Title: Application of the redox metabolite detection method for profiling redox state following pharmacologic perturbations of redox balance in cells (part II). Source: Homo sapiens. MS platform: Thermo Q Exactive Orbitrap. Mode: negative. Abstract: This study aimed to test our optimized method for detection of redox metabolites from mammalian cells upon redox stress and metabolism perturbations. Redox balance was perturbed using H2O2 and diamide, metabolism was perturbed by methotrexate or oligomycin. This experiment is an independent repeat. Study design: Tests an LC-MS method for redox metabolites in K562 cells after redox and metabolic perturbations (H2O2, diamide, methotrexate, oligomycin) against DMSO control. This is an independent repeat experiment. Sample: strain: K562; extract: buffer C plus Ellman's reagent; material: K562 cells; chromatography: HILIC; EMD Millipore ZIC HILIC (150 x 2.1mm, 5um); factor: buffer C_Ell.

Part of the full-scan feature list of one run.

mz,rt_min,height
235.977,4.56,1.7e6
138.986,4.59,4.8e8
790.943,4.59,4.0e8
197.987,4.59,1.2e8
275.980,4.59,7.8e7
793.943,4.59,3.0e7
227.005,4.59,2.4e7
199.010,4.59,2.0e7
242.982,4.59,2.0e7
138.020,4.59,1.5e7
87.885,4.59,1.4e7
233.982,4.59,1.2e7
277.976,4.59,1.0e7
162.002,4.59,5.6e6
229.959,4.59,4.5e6
226.009,4.59,4.2e6
168.984,4.59,4.2e6
177.979,4.59,4.2e6
153.989,4.59,3.9e6
134.007,4.59,3.7e6
795.941,4.59,3.7e6
258.030,4.59,3.6e6
87.996,4.59,2.3e6
396.961,4.61,2.2e8
394.993,4.61,2.0e7
306.986,4.63,3.0e8
107.991,4.63,1.8e7
204.979,4.63,1.0e7
87.883,4.63,1.0e7
276.988,4.63,9.9e6
274.980,4.63,9.8e6
170.995,4.63,8.7e6
257.960,4.63,5.5e6
232.993,4.63,4.9e6
98.743,4.63,4.9e6
394.924,4.63,4.5e6
225.997,4.63,4.1e6
94.996,4.63,4.0e6
257.936,4.63,3.9e6
262.989,4.63,3.2e6
262.983,4.63,2.4e6
241.975,4.63,2.3e6
78.906,4.63,2.0e6
261.532,4.65,2.0e6
230.982,4.66,1.2e7
321.985,4.66,4.5e6
140.990,4.66,3.4e6
185.969,4.66,2.8e6
106.996,4.66,2.7e6
228.008,4.66,2.7e6
258.024,4.66,2.2e6
306.967,4.66,2.0e6
258.016,4.66,2.0e6
397.964,4.68,3.9e7
394.966,4.70,2.9e9
232.974,4.70,2.5e7
140.982,4.70,2.2e7
257.970,4.70,1.9e7
213.992,4.70,1.7e7
155.000,4.70,7.5e6
155.993,4.70,6.5e6
175.010,4.70,4.6e6
258.091,4.70,4.3e6
228.979,4.70,4.2e6
123.986,4.70,3.0e6
395.174,4.70,2.9e6
257.956,4.70,2.8e6
197.983,4.70,2.2e6
286.972,4.70,1.9e6
122.991,4.73,5.1e7
218.104,4.73,8.2e6
257.874,4.73,2.8e6
168.046,4.73,2.6e6
120.999,4.73,1.5e6
262.977,4.73,1.3e6
307.113,4.77,1.6e7
228.127,4.77,8.8e6
229.135,4.77,3.1e6
395.995,4.77,2.2e6
394.761,4.77,1.8e6
243.081,4.77,1.7e6
234.970,4.77,1.7e6
416.948,4.77,1.7e6
396.934,4.77,1.5e6
506.949,4.79,1.8e6
395.051,4.79,1.1e6
164.072,4.80,3.8e7
110.958,4.84,4.2e6
167.005,4.84,2.5e6
174.099,4.84,1.9e6
130.051,4.84,1.5e6
147.045,4.84,1.3e6
426.937,4.88,1.3e6
561.992,4.89,2.4e6
812.924,4.91,3.3e6
166.018,4.91,2.1e6
255.233,4.91,1.1e6
181.051,4.98,5.3e6
167.035,4.98,1.7e6
494.891,5.02,1.3e6
760.969,5.05,3.4e6
198.015,5.09,1.5e7
273.006,5.09,4.1e6
217.021,5.09,2.4e6
170.020,5.09,1.9e6
228.013,5.11,6.2e7
269.039,5.11,4.0e6
362.994,5.12,8.7e7
275.013,5.12,7.7e7
245.015,5.12,7.8e6
759.974,5.12,6.2e6
364.989,5.12,3.7e6
273.998,5.12,1.8e6
364.999,5.12,1.7e6
94.981,5.12,1.6e6
126.986,5.12,1.4e6
761.971,5.12,1.1e6
272.003,5.16,2.7e7
319.004,5.16,1.7e6
363.997,5.23,1.4e7
758.971,5.27,1.7e7
89.024,5.27,1.2e7
726.997,5.34,9.0e6
130.087,5.37,1.2e8
137.105,5.37,1.5e6
160.062,5.37,1.3e6
553.004,5.46,1.1e6
89.024,5.48,5.1e8
129.019,5.48,2.1e6
87.009,5.55,1.5e6
90.028,5.59,1.8e7
89.027,5.59,3.9e6
89.021,5.59,3.3e6
129.020,5.59,2.1e6
187.042,5.62,1.3e7
186.046,5.62,3.2e6
89.024,5.66,5.1e8
166.055,5.69,1.2e6
130.087,5.80,8.4e7
89.029,5.80,1.1e6
131.091,5.87,5.2e6
147.030,5.98,1.2e6
89.025,6.05,6.7e7
203.083,6.12,1.1e7
129.019,6.12,8.0e6
148.044,6.12,7.3e6
142.999,6.12,2.6e6
89.025,6.16,2.4e7
111.009,6.16,1.2e6
99.009,6.16,1.1e6
254.016,6.27,8.8e6
236.005,6.27,1.9e6
217.083,6.34,1.9e6
142.999,6.38,4.4e6
129.032,6.38,1.1e6
320.063,6.40,1.3e7
302.052,6.40,8.9e6
279.060,6.40,3.8e6
128.035,6.41,5.9e8
364.992,6.41,1.6e8
153.997,6.41,6.4e6
173.009,6.41,5.8e6
257.078,6.41,3.7e6
752.977,6.41,3.6e6
730.993,6.41,2.8e6
165.997,6.41,2.3e6
651.092,6.41,2.3e6
386.973,6.41,1.8e6
189.004,6.41,1.2e6
373.018,6.41,1.1e6
120.999,6.41,1.1e6
321.001,6.43,3.6e6
274.000,6.45,2.3e7
230.011,6.45,6.6e6
123.999,6.45,3.2e6
241.021,6.45,2.6e6
150.002,6.45,1.7e6
150.017,6.45,1.7e6
197.031,6.45,1.6e6
167.005,6.45,1.4e6
254.016,6.52,6.7e6
236.005,6.52,1.7e6
146.046,6.56,9.8e6
94.981,6.59,1.2e6
189.041,6.63,2.5e6
320.063,6.65,1.9e6
302.052,6.67,1.3e6
124.992,6.67,1.2e6
243.062,6.69,1.8e6
126.905,6.70,2.2e6
89.025,6.74,4.2e6
75.009,6.85,1.1e6
166.055,6.85,1.1e6
116.072,6.92,2.3e7
151.026,6.99,4.7e6
191.020,7.14,1.3e7
129.019,7.14,1.1e7
333.019,7.14,3.1e6
242.028,7.14,1.1e6
114.056,7.25,4.3e7
121.030,7.25,1.6e6
173.009,7.35,3.0e6
261.062,7.39,2.6e6
151.061,7.39,2.0e6
142.999,7.39,1.7e6
348.964,7.39,1.6e6
383.123,7.41,2.3e6
180.067,7.43,3.0e7
202.049,7.43,1.2e6
179.056,7.43,1.1e6
105.019,7.46,6.3e6
149.046,7.53,1.1e6
347.026,7.68,1.1e6
89.024,7.79,2.7e6
147.030,7.82,3.3e6
121.030,7.82,2.5e6
367.106,7.82,2.3e6
94.981,7.82,1.6e6
71.014,7.90,1.7e6
113.024,7.90,1.2e6
179.056,7.90,1.2e6
327.057,7.97,4.8e6
323.080,7.97,1.7e6
287.052,8.00,2.6e6
103.004,8.00,1.2e6
165.020,8.04,6.6e6
94.981,8.04,1.5e6
167.021,8.11,8.2e6
335.051,8.11,1.3e6
355.053,8.15,3.2e6
331.054,8.15,2.5e6
359.049,8.15,1.3e6
163.025,8.18,3.1e7
353.090,8.18,1.3e6
103.004,8.22,7.5e6
245.043,8.22,1.7e6
485.020,8.22,1.2e6
135.030,8.26,4.3e7
181.072,8.26,1.3e7
279.053,8.26,3.1e6
106.996,8.26,2.4e6
325.095,8.26,2.0e6
307.048,8.26,1.8e6
656.974,8.31,2.9e6
316.991,8.33,8.4e7
197.987,8.33,6.2e7
153.997,8.33,8.9e6
634.992,8.33,8.5e6
320.998,8.33,1.5e6
184.961,8.33,1.3e6
185.969,8.36,2.1e6
229.959,8.36,1.4e6
142.999,8.40,7.7e6
96.970,8.40,5.0e6
270.946,8.40,3.0e6
189.004,8.40,1.9e6
338.973,8.40,1.8e6
99.009,8.47,8.3e6
217.048,8.47,3.3e6
87.009,8.47,2.2e6
180.991,8.47,1.6e6
161.009,8.47,1.3e6
145.014,8.51,1.3e8
173.009,8.51,1.2e7
208.986,8.51,8.0e6
115.004,8.51,3.9e6
98.967,8.51,3.7e6
96.970,8.54,9.3e6
111.009,8.54,4.7e6
190.036,8.54,3.3e6
92.928,8.54,1.5e6
290.088,8.54,1.3e6
244.023,8.54,1.2e6
94.925,8.54,1.1e6
215.033,8.58,1.5e8
226.997,8.58,1.0e8
129.020,8.58,1.4e7
99.009,8.58,8.5e6
118.051,8.58,4.7e6
112.988,8.58,2.6e6
210.983,8.58,2.5e6
117.019,8.58,2.4e6
85.030,8.58,2.3e6
175.025,8.58,1.7e6
308.099,8.60,2.1e6
226.013,8.61,3.4e6
367.106,8.63,2.9e6
113.025,8.65,1.9e6
101.025,8.65,1.7e6
292.073,8.71,6.2e6
242.080,8.71,4.8e6
171.007,8.76,1.2e7
318.097,8.76,9.7e6
121.030,8.76,3.3e6
113.024,8.76,2.6e6
256.096,8.76,2.5e6
197.022,8.76,2.0e6
130.062,8.79,1.5e7
387.166,8.79,5.3e6
130.051,8.83,1.9e7
195.051,8.83,1.6e7
154.062,8.83,7.7e6
310.126,8.83,4.8e6
165.041,8.87,2.7e7
88.040,8.87,1.8e7
121.030,8.87,3.8e6
353.090,8.87,2.3e6
141.980,8.87,2.0e6
310.115,8.87,1.5e6
112.052,8.87,1.3e6
168.013,8.87,1.1e6
111.009,8.90,2.2e6
119.035,8.90,1.1e6
139.985,8.97,3.7e7
179.056,8.97,3.6e6
99.009,8.97,2.6e6
161.046,8.97,1.4e6
143.035,8.97,1.2e6
89.024,9.01,6.9e6
71.014,9.01,4.9e6
168.043,9.01,4.3e6
101.024,9.01,3.3e6
295.043,9.01,2.9e6
348.107,9.01,2.0e6
346.056,9.03,2.6e6
472.064,9.03,1.5e6
147.030,9.04,1.1e7
206.031,9.04,2.8e6
85.030,9.04,2.0e6
119.035,9.04,1.3e6
379.070,9.06,1.2e6
331.072,9.08,4.3e7
191.020,9.08,1.6e7
165.020,9.08,1.3e7
121.030,9.08,4.2e6
272.089,9.08,3.2e6
325.126,9.08,3.1e6
189.004,9.08,1.8e6
383.048,9.08,1.4e6
319.079,9.10,1.7e6
337.089,9.10,1.2e6
662.105,9.12,9.3e6
127.051,9.12,7.4e6
540.054,9.12,5.3e6
108.013,9.12,1.4e6
145.062,9.15,1.1e8
367.053,9.15,8.1e6
128.035,9.15,4.8e6
371.084,9.15,1.6e6
787.122,9.19,1.2e6
838.141,9.22,2.0e6
271.004,9.22,1.7e6
365.037,9.22,1.6e6
124.007,9.26,9.4e7
175.016,9.26,1.4e7
300.040,9.29,4.4e7
175.032,9.29,1.7e7
131.046,9.29,8.8e6
456.087,9.29,4.0e6
358.047,9.29,1.8e6
322.022,9.29,1.7e6
499.052,9.29,1.6e6
368.056,9.29,1.3e6
351.058,9.33,1.1e8
87.009,9.33,1.3e7
175.013,9.33,4.2e6
249.022,9.33,4.2e6
175.007,9.33,1.8e6
113.036,9.33,1.7e6
175.010,9.33,1.5e6
175.025,9.37,3.0e9
115.004,9.37,7.6e7
71.014,9.37,4.8e6
375.003,9.37,1.5e6
175.033,9.40,2.1e7
127.004,9.40,6.6e6
359.043,9.40,6.0e6
113.025,9.40,4.7e6
174.962,9.40,3.8e6
353.062,9.40,3.6e6
174.999,9.40,3.4e6
174.017,9.44,7.9e6
116.007,9.44,4.0e6
112.988,9.44,2.4e6
175.042,9.44,2.1e6
373.040,9.47,6.2e6
135.030,9.51,4.0e6
254.991,9.51,1.9e6
229.977,9.53,1.4e6
406.009,9.54,3.8e6
385.063,9.54,2.1e6
368.056,9.58,1.3e6
534.123,9.60,3.0e6
390.081,9.60,1.7e6
74.025,9.62,3.9e6
134.047,9.62,1.6e6
165.020,9.65,9.8e6
214.049,9.65,8.2e6
104.035,9.65,3.3e6
96.970,9.69,2.9e7
